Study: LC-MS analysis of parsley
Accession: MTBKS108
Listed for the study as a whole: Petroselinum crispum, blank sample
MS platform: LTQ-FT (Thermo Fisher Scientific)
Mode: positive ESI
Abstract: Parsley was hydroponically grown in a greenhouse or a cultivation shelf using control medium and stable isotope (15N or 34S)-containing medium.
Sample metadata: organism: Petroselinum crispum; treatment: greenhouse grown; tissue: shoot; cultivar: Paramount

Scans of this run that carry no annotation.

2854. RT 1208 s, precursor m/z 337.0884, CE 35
masses <- c(272.218, 277.070, 278.050, 287.023, 291.088, 292.847, 301.188, 309.223, 319.253, 319.926)
heights <- c(87, 30, 22, 16, 45, 23, 19, 76, 100, 21)

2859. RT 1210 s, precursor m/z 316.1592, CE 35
masses <- c(137.092, 182.030, 270.080, 270.956, 274.104, 275.032, 287.339, 297.367, 298.170, 298.888)
heights <- c(19, 4, 9, 37, 5, 5, 7, 31, 28, 100)

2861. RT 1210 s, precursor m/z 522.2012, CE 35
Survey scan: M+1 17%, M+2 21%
masses <- c(164.935, 182.056)
heights <- c(17, 100)

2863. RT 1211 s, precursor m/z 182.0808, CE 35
masses <- c(136.069, 164.972)
heights <- c(22, 100)

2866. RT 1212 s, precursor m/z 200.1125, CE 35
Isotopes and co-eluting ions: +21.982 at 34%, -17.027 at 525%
masses <- c(102.065, 122.017, 152.043, 153.976, 158.943, 164.155, 170.157, 171.833, 181.987, 182.952)
heights <- c(4, 8, 6, 14, 19, 11, 6, 9, 65, 100)

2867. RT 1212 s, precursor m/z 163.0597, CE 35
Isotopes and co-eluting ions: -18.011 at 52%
masses <- c(84.933, 88.992, 99.046, 103.010, 106.926, 116.956, 121.026, 126.893, 134.953, 144.949)
heights <- c(4, 12, 6, 7, 37, 100, 15, 14, 32, 46)

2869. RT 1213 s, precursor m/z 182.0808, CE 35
masses <- c(136.027, 164.926)
heights <- c(24, 100)

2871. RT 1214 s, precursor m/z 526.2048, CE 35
masses <- c(181.912, 182.878, 344.972, 347.130, 349.932, 358.347, 361.911, 365.292, 428.138, 508.412)
heights <- c(60, 20, 20, 16, 15, 18, 25, 100, 18, 40)

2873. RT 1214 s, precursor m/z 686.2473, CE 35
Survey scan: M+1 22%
masses <- c(271.034, 288.759, 324.927, 342.919, 344.236, 431.140, 454.961, 523.947, 551.459, 668.236)
heights <- c(7, 14, 74, 7, 30, 11, 7, 100, 6, 5)

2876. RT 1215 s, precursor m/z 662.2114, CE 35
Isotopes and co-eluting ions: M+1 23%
masses <- c(241.193, 286.947, 305.135, 322.991, 414.988, 432.784, 450.864, 478.477, 479.159, 626.173)
heights <- c(14, 81, 100, 40, 24, 15, 40, 69, 79, 19)

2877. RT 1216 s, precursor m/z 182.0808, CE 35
masses <- c(135.993, 164.962)
heights <- c(24, 100)

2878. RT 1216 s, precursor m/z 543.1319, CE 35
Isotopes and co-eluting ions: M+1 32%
masses <- c(381.211)
heights <- c(100)

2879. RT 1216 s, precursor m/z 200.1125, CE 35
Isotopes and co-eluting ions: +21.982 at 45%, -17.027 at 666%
masses <- c(101.102, 122.077, 125.964, 130.030, 154.058, 158.905, 164.157, 172.172, 182.009, 183.025)
heights <- c(5, 7, 5, 5, 18, 17, 7, 8, 100, 93)

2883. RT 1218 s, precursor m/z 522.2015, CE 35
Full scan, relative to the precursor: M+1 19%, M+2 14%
masses <- c(325.087, 325.987, 341.857, 343.004, 343.888, 416.668, 419.210, 431.074, 504.836, 505.586)
heights <- c(100, 57, 71, 63, 62, 28, 48, 25, 52, 91)

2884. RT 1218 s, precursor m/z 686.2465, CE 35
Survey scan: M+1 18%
masses <- c(223.128, 287.727, 324.814, 342.772, 430.820, 504.990, 523.903, 667.421, 668.050)
heights <- c(5, 4, 32, 17, 6, 8, 100, 6, 6)

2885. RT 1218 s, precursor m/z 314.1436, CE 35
masses <- c(99.026, 116.952, 277.949, 278.979, 299.913)
heights <- c(14, 100, 16, 39, 4)

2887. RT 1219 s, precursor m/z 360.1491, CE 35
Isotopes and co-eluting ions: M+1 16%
masses <- c(198.091, 272.265, 288.960, 307.001, 316.350, 324.105, 325.015, 341.389, 342.216, 342.962)
heights <- c(4, 8, 23, 12, 5, 34, 98, 46, 18, 100)

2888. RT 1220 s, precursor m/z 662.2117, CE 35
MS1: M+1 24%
masses <- c(259.043, 286.962, 305.042, 322.820, 333.005, 433.046, 450.757, 478.976, 497.105, 608.696)
heights <- c(9, 23, 38, 22, 8, 6, 24, 100, 7, 6)

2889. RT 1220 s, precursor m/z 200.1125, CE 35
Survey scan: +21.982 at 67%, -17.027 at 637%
masses <- c(112.054, 122.030, 128.040, 152.015, 154.104, 158.879, 164.136, 172.044, 182.068, 182.974)
heights <- c(6, 6, 6, 6, 13, 21, 7, 8, 49, 100)

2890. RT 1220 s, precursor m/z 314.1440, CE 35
masses <- c(98.998, 116.991, 278.730, 286.344)
heights <- c(13, 100, 51, 12)

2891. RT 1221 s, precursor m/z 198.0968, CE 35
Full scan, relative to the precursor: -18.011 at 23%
masses <- c(68.922, 81.017, 83.009, 93.061, 95.056, 97.022, 106.991, 121.073, 163.054, 179.924)
heights <- c(43, 44, 96, 38, 40, 100, 52, 48, 32, 95)

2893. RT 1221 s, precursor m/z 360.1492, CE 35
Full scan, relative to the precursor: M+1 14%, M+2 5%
masses <- c(163.006, 198.213, 211.950, 276.858, 306.961, 315.324, 323.751, 324.845, 342.140, 342.785)
heights <- c(6, 10, 8, 8, 12, 9, 5, 90, 20, 100)

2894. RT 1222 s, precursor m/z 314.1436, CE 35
masses <- c(98.935, 116.996, 261.090, 278.773, 295.282, 296.287, 297.041)
heights <- c(17, 100, 5, 55, 5, 45, 9)

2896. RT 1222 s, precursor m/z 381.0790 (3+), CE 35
masses <- c(201.084, 219.047, 234.992, 250.143, 252.235, 320.946, 335.709, 337.037, 344.891, 362.971)
heights <- c(22, 43, 16, 17, 18, 19, 22, 36, 23, 100)

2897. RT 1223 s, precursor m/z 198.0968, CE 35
masses <- c(68.970, 80.991, 83.008, 93.067, 95.038, 96.971, 107.037, 120.997, 128.021, 179.966)
heights <- c(39, 43, 72, 31, 41, 77, 37, 42, 29, 100)

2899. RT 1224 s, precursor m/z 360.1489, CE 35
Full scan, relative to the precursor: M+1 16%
masses <- c(126.887, 276.766, 288.852, 306.944, 324.737, 341.401)
heights <- c(7, 11, 16, 9, 100, 66)

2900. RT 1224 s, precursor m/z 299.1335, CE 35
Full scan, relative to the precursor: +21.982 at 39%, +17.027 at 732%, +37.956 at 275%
masses <- c(136.954, 255.234, 257.221, 263.069, 271.025, 281.017, 282.198, 283.051, 284.076, 297.220)
heights <- c(51, 9, 11, 8, 11, 100, 13, 54, 10, 15)

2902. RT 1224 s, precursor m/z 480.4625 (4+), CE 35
masses <- c(164.933, 181.974)
heights <- c(18, 100)

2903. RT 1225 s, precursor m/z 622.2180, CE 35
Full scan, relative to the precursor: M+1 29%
masses <- c(210.976, 255.052, 264.872, 321.962, 322.957, 396.670, 436.535, 460.248, 586.123, 586.853)
heights <- c(40, 23, 30, 13, 100, 24, 25, 20, 48, 45)

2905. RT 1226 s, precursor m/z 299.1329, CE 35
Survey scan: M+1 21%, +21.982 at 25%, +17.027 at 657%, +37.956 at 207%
masses <- c(100.983, 118.878, 137.005, 253.088, 257.176, 271.181, 280.987, 283.153, 297.108, 299.136)
heights <- c(9, 13, 64, 11, 9, 12, 100, 72, 9, 12)

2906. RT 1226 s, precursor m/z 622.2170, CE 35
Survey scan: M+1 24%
masses <- c(255.031, 265.112, 287.152, 322.915, 396.753, 418.710, 436.834, 453.814, 586.326, 587.018)
heights <- c(28, 15, 11, 100, 32, 13, 9, 8, 30, 10)

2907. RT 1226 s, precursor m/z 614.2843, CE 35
masses <- c(331.091, 378.178, 410.248, 415.038, 452.121, 479.314, 485.202, 510.447, 573.075, 595.724)
heights <- c(49, 62, 60, 51, 60, 55, 54, 66, 63, 100)

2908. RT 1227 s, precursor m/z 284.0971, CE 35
masses <- c(94.987, 104.902, 134.984, 230.854, 248.853, 266.167, 267.221, 269.986)
heights <- c(4, 7, 6, 14, 100, 23, 5, 9)

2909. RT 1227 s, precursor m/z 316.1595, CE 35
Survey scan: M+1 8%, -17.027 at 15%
masses <- c(136.904, 137.988, 235.935, 250.137, 261.052, 271.122, 280.046, 298.083, 299.267, 300.145)
heights <- c(29, 30, 22, 11, 10, 26, 21, 18, 100, 32)

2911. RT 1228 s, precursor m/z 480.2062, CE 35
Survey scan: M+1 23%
masses <- c(165.073, 182.097)
heights <- c(16, 100)

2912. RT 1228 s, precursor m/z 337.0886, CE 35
masses <- c(128.013, 133.005, 174.010, 234.889, 290.327, 291.103, 301.060, 302.161, 309.204, 319.186)
heights <- c(14, 15, 100, 20, 23, 36, 14, 48, 27, 47)

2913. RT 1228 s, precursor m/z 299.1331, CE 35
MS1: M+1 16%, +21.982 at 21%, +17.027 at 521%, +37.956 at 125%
masses <- c(119.100, 136.967, 245.234, 255.109, 263.129, 271.146, 281.104, 282.103, 283.168, 297.118)
heights <- c(34, 92, 13, 11, 19, 23, 100, 16, 96, 16)

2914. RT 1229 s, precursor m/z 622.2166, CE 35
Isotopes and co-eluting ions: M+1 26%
masses <- c(255.124, 264.979, 322.332, 323.029, 396.654, 419.003, 453.427, 454.143, 454.880, 586.786)
heights <- c(38, 37, 38, 100, 36, 20, 20, 38, 94, 62)

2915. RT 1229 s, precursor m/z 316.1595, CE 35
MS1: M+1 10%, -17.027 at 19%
masses <- c(137.013, 138.008, 155.002, 235.960, 249.828, 257.097, 271.076, 281.150, 299.272, 300.156)
heights <- c(21, 16, 19, 26, 12, 13, 29, 12, 100, 46)

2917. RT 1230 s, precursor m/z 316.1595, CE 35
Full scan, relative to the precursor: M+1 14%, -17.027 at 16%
masses <- c(118.967, 137.043, 154.036, 298.721)
heights <- c(4, 52, 9, 100)

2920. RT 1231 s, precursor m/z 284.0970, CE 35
masses <- c(104.962, 230.928, 248.295, 249.059, 266.115)
heights <- c(15, 20, 21, 100, 16)

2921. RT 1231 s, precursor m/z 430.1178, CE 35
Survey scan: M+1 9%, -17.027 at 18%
masses <- c(376.804, 394.118, 394.899, 412.803)
heights <- c(8, 10, 39, 100)

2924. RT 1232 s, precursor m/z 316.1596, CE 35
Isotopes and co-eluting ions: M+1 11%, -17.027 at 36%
masses <- c(136.008, 136.995, 153.947, 298.242, 298.962)
heights <- c(4, 18, 100, 27, 44)

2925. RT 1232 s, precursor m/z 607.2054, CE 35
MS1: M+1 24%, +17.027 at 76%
masses <- c(196.865, 255.164, 284.969, 325.047, 426.919, 457.166, 461.201, 474.948, 547.351, 588.693)
heights <- c(12, 7, 100, 25, 8, 17, 17, 39, 8, 23)

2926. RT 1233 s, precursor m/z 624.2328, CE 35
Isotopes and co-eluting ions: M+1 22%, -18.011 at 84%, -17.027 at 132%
masses <- c(182.129, 284.877, 325.115, 344.188, 362.029, 417.003, 456.661, 474.935, 606.170, 606.904)
heights <- c(15, 63, 24, 16, 37, 11, 43, 57, 100, 98)

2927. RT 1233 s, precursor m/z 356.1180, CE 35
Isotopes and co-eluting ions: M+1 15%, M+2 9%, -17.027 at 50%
masses <- c(129.852, 176.916, 180.912, 194.107, 208.959, 227.057, 267.963, 281.231, 333.727, 337.768)
heights <- c(12, 36, 8, 13, 13, 100, 8, 12, 8, 32)

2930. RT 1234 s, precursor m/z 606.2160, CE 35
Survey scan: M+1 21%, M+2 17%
masses <- c(182.180, 226.902, 263.099, 326.982, 343.962, 444.230, 460.524, 508.259, 586.135, 588.098)
heights <- c(48, 81, 43, 47, 47, 60, 80, 67, 61, 100)

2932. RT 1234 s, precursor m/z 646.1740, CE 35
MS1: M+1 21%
masses <- c(245.161, 323.061, 383.215, 396.079, 455.532, 456.441, 484.142, 516.225, 539.950, 628.089)
heights <- c(40, 100, 49, 34, 37, 68, 36, 41, 35, 71)

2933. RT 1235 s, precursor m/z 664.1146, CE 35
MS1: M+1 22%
masses <- c(232.064, 524.027, 542.024)
heights <- c(5, 89, 100)

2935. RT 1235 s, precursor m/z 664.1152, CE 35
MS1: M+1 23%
masses <- c(232.178, 524.084, 542.016)
heights <- c(6, 95, 100)

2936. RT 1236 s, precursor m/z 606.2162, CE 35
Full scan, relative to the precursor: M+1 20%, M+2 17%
masses <- c(263.140, 308.134, 346.122, 357.948, 414.266, 442.116, 444.253, 526.376, 531.061, 588.369)
heights <- c(82, 100, 17, 11, 12, 18, 11, 13, 12, 38)

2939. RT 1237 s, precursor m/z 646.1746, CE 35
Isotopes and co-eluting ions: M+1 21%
masses <- c(308.191, 323.207, 324.376, 364.237, 418.872, 484.909, 515.591, 609.264, 628.080, 629.487)
heights <- c(100, 40, 60, 39, 95, 87, 37, 56, 65, 53)

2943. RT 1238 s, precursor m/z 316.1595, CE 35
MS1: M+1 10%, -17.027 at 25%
masses <- c(136.905, 154.009, 270.157, 275.016, 298.724)
heights <- c(26, 83, 5, 10, 100)

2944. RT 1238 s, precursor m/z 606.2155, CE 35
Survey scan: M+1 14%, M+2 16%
masses <- c(402.244, 414.102, 440.900, 444.266, 503.918, 508.269, 510.106, 525.923, 561.030, 571.452)
heights <- c(100, 65, 73, 96, 82, 76, 99, 88, 67, 68)

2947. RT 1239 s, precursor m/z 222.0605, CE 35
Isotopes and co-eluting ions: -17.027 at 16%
masses <- c(112.903, 152.010, 168.991, 186.193, 186.813, 204.023, 204.833)
heights <- c(11, 5, 11, 13, 100, 12, 18)

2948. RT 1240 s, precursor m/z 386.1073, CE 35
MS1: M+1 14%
masses <- c(136.044, 165.010, 182.108)
heights <- c(5, 12, 100)

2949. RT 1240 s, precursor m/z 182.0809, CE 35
masses <- c(135.963, 164.974)
heights <- c(25, 100)

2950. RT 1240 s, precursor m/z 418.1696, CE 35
masses <- c(136.057, 164.950, 182.123, 286.173, 374.314, 400.173)
heights <- c(5, 19, 100, 5, 8, 8)

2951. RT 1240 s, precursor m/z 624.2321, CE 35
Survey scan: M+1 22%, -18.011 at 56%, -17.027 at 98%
masses <- c(181.864, 257.162, 361.988, 413.351, 414.204, 449.121, 475.040, 548.430, 606.859, 607.668)
heights <- c(45, 9, 14, 8, 7, 6, 8, 11, 100, 6)

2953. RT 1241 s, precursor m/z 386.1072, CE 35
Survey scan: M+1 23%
masses <- c(136.015, 164.952, 181.993)
heights <- c(6, 13, 100)

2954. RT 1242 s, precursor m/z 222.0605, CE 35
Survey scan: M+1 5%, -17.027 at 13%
masses <- c(112.877, 168.964, 186.786, 204.011, 204.823)
heights <- c(8, 7, 100, 11, 13)

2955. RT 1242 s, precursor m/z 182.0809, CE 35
masses <- c(136.025, 164.946)
heights <- c(25, 100)

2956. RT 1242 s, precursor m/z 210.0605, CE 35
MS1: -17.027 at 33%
masses <- c(175.020, 192.838)
heights <- c(5, 100)

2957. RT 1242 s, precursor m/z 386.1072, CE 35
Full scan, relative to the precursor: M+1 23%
masses <- c(135.958, 137.022, 164.948, 165.972, 182.002, 183.053, 369.039)
heights <- c(6, 6, 11, 17, 78, 100, 10)

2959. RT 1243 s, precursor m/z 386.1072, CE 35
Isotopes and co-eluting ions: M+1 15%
masses <- c(136.052, 165.023, 181.979)
heights <- c(5, 16, 100)

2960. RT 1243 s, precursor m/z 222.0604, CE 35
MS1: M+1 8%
masses <- c(112.966, 143.003, 152.051, 168.911, 203.986, 204.915)
heights <- c(65, 10, 7, 76, 85, 100)

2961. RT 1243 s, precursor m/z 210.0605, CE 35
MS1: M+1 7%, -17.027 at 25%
masses <- c(174.854, 192.859)
heights <- c(6, 100)

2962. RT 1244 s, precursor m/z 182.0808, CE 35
masses <- c(136.005, 164.953)
heights <- c(23, 100)

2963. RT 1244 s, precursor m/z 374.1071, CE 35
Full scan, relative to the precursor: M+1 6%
masses <- c(123.061, 136.064, 182.028, 212.132, 312.275, 327.676, 328.340, 329.188, 330.117, 356.263)
heights <- c(11, 15, 100, 37, 12, 12, 9, 9, 8, 34)

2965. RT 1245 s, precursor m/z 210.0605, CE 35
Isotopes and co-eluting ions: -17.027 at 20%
masses <- c(174.938, 192.910)
heights <- c(6, 100)

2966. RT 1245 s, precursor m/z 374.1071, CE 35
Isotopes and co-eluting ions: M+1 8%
masses <- c(165.078, 182.096, 211.979, 225.200, 355.216, 356.245, 357.121)
heights <- c(9, 100, 29, 4, 6, 33, 4)

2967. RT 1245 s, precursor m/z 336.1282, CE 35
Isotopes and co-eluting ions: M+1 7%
masses <- c(132.049)
heights <- c(100)

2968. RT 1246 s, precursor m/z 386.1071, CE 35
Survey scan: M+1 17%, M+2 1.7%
masses <- c(136.011, 136.955, 165.007, 166.018, 181.970, 183.018, 369.312)
heights <- c(6, 7, 10, 15, 87, 100, 6)

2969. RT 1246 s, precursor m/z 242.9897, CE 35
masses <- c(183.049, 196.117, 197.093, 201.972, 224.023, 225.068, 226.109)
heights <- c(5, 12, 10, 100, 32, 12, 7)

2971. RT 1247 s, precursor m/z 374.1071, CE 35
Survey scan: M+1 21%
masses <- c(135.911, 165.007, 181.920, 212.042, 258.183, 312.232, 356.395)
heights <- c(6, 14, 100, 13, 4, 10, 6)

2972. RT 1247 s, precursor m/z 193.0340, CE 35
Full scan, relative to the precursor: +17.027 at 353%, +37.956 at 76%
masses <- c(128.907, 147.070, 156.919, 174.870)
heights <- c(4, 35, 22, 100)

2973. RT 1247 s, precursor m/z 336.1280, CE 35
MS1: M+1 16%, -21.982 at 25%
masses <- c(131.990)
heights <- c(100)

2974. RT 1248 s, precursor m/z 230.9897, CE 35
masses <- c(143.095, 147.046, 158.900, 171.221, 184.024, 185.094, 186.945, 203.004, 213.089, 214.069)
heights <- c(30, 18, 18, 10, 11, 15, 10, 19, 100, 12)

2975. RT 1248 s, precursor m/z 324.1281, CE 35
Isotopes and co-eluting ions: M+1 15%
masses <- c(132.072, 268.154)
heights <- c(11, 100)

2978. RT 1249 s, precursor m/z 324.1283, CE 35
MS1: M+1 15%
masses <- c(132.006, 268.135)
heights <- c(15, 100)

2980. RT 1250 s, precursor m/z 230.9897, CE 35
masses <- c(142.097, 143.088, 158.894, 171.130, 184.986, 195.099, 203.011, 212.097, 213.089, 214.200)
heights <- c(13, 21, 9, 18, 12, 14, 16, 31, 100, 16)

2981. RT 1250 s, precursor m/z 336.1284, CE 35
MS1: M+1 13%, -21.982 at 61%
masses <- c(131.977)
heights <- c(100)

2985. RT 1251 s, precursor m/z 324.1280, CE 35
masses <- c(132.070, 268.185)
heights <- c(14, 100)

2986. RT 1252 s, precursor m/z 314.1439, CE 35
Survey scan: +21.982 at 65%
masses <- c(116.955, 134.928, 212.001, 217.993, 278.327, 278.995, 286.269, 295.995, 296.858)
heights <- c(7, 81, 13, 21, 10, 16, 7, 51, 100)

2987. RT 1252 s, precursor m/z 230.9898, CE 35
masses <- c(142.141, 143.042, 146.957, 168.003, 172.070, 185.205, 186.950, 203.050, 213.050, 214.034)
heights <- c(21, 11, 15, 15, 11, 17, 10, 19, 100, 10)

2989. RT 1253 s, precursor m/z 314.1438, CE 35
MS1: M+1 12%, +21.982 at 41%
masses <- c(116.860, 134.961, 211.989, 218.042, 278.749, 286.325, 295.735, 296.695)
heights <- c(5, 66, 6, 17, 18, 5, 13, 100)

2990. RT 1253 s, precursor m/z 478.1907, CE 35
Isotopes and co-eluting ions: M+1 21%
masses <- c(164.962, 181.966, 460.104)
heights <- c(17, 100, 7)

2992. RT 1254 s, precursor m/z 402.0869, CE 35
masses <- c(205.046, 215.889, 236.852, 240.180, 287.008, 340.383, 341.827, 349.115, 366.977, 383.277)
heights <- c(81, 27, 30, 49, 28, 100, 26, 30, 55, 28)

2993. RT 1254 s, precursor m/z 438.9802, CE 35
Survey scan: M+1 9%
masses <- c(333.063, 377.024, 394.020, 394.954, 403.036, 420.913)
heights <- c(8, 5, 4, 36, 10, 100)

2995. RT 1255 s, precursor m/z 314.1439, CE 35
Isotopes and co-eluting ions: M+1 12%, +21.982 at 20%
masses <- c(116.921, 134.992, 212.044, 218.016, 278.974, 296.702)
heights <- c(4, 67, 5, 10, 12, 100)

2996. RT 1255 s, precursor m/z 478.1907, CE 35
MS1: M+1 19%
masses <- c(165.022, 182.027, 460.088)
heights <- c(17, 100, 6)

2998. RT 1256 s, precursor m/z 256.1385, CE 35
masses <- c(97.053, 98.963, 114.014, 155.034, 239.111)
heights <- c(11, 12, 24, 100, 6)

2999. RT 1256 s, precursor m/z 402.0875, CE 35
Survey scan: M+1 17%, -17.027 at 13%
masses <- c(135.094, 205.157, 270.083, 280.002, 296.214, 340.101, 374.322, 385.268, 388.350, 393.839)
heights <- c(32, 32, 34, 27, 76, 100, 47, 29, 39, 28)

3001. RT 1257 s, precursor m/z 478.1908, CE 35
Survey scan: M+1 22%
masses <- c(147.038, 165.067, 182.006, 460.017)
heights <- c(5, 15, 100, 6)

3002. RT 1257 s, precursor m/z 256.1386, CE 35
masses <- c(96.934, 99.030, 113.876, 155.099, 239.053)
heights <- c(16, 11, 23, 100, 7)

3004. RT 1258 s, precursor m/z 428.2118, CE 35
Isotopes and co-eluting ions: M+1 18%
masses <- c(132.060, 135.069, 279.014, 384.134, 409.380, 410.043)
heights <- c(100, 5, 4, 23, 6, 24)

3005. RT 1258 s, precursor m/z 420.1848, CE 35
masses <- c(136.099, 164.936, 182.080, 401.883)
heights <- c(7, 12, 100, 7)

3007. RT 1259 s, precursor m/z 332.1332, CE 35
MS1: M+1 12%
masses <- c(152.042, 169.986, 314.077)
heights <- c(7, 8, 100)

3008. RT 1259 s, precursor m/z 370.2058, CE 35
masses <- c(132.030, 208.223, 238.902, 249.106, 309.246, 342.402, 352.380)
heights <- c(100, 5, 7, 20, 5, 8, 20)

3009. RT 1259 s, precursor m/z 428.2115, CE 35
masses <- c(132.060, 136.031, 296.984, 384.172, 410.149)
heights <- c(100, 7, 7, 9, 26)
